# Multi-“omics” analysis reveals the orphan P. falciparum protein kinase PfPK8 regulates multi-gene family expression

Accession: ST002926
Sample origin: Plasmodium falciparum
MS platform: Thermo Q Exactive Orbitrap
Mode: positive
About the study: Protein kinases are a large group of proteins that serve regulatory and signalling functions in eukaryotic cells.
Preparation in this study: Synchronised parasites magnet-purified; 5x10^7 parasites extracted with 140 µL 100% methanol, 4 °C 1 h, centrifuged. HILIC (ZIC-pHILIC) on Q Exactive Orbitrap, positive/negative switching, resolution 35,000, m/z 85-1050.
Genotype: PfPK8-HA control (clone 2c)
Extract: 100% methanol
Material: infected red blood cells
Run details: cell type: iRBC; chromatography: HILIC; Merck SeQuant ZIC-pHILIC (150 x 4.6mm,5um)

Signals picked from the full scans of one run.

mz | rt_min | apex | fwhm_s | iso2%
624.096 | 16.51 | 1.2e5 | 8 | -
746.569 | 16.51 | 1.1e5 | 13 | -
374.105 | 16.55 | 1.3e5 | 5 | -
207.005 | 16.55 | 1.1e5 | 13 | -
278.063 | 16.56 | 7.5e5 | 13 | -
293.084 | 16.56 | 1.7e5 | 14 | -
288.129 | 16.56 | 1.6e5 | 13 | -
138.055 | 16.56 | 1.2e5 | 25 | -
234.145 | 16.58 | 1.0e6 | 14 | -
325.160 | 16.58 | 4.3e5 | 13 | -
225.016 | 16.58 | 4.1e5 | 12 | -
396.138 | 16.58 | 2.7e5 | 13 | -
585.244 | 16.58 | 1.8e5 | 9 | -
98.984 | 16.58 | 1.1e5 | 13 | -
261.037 | 16.59 | 5.7e5 | 13 | -
291.130 | 16.59 | 3.3e5 | 11 | -
340.225 | 16.59 | 2.9e5 | 15 | -
100.112 | 16.59 | 2.5e5 | 14 | -
127.039 | 16.59 | 1.5e5 | 12 | -
283.019 | 16.61 | 7.6e5 | 13 | -
187.000 | 16.61 | 3.7e5 | 13 | -
298.993 | 16.61 | 1.7e5 | 12 | -
521.066 | 16.61 | 1.5e5 | 10 | -
304.161 | 16.63 | 6.9e5 | 13 | -
243.026 | 16.63 | 5.4e5 | 16 | -
377.166 | 16.63 | 2.7e5 | 13 | -
208.982 | 16.63 | 1.6e5 | 15 | -
204.027 | 16.63 | 1.1e5 | 12 | -
265.008 | 16.66 | 1.4e5 | 11 | -
260.053 | 16.70 | 3.3e5 | 11 | -
248.124 | 16.70 | 1.3e5 | 15 | -
404.025 | 16.70 | 1.2e5 | 12 | -
203.007 | 16.70 | 1.2e5 | 25 | -
360.140 | 16.71 | 1.6e5 | 13 | -
318.204 | 16.71 | 1.2e5 | 9 | -
100.112 | 16.73 | 2.3e5 | 14 | -
120.966 | 16.73 | 1.8e5 | 4 | -
133.086 | 16.73 | 1.8e5 | 159 | -
391.181 | 16.73 | 1.4e5 | 18 | -
186.136 | 16.73 | 1.4e5 | 12 | -
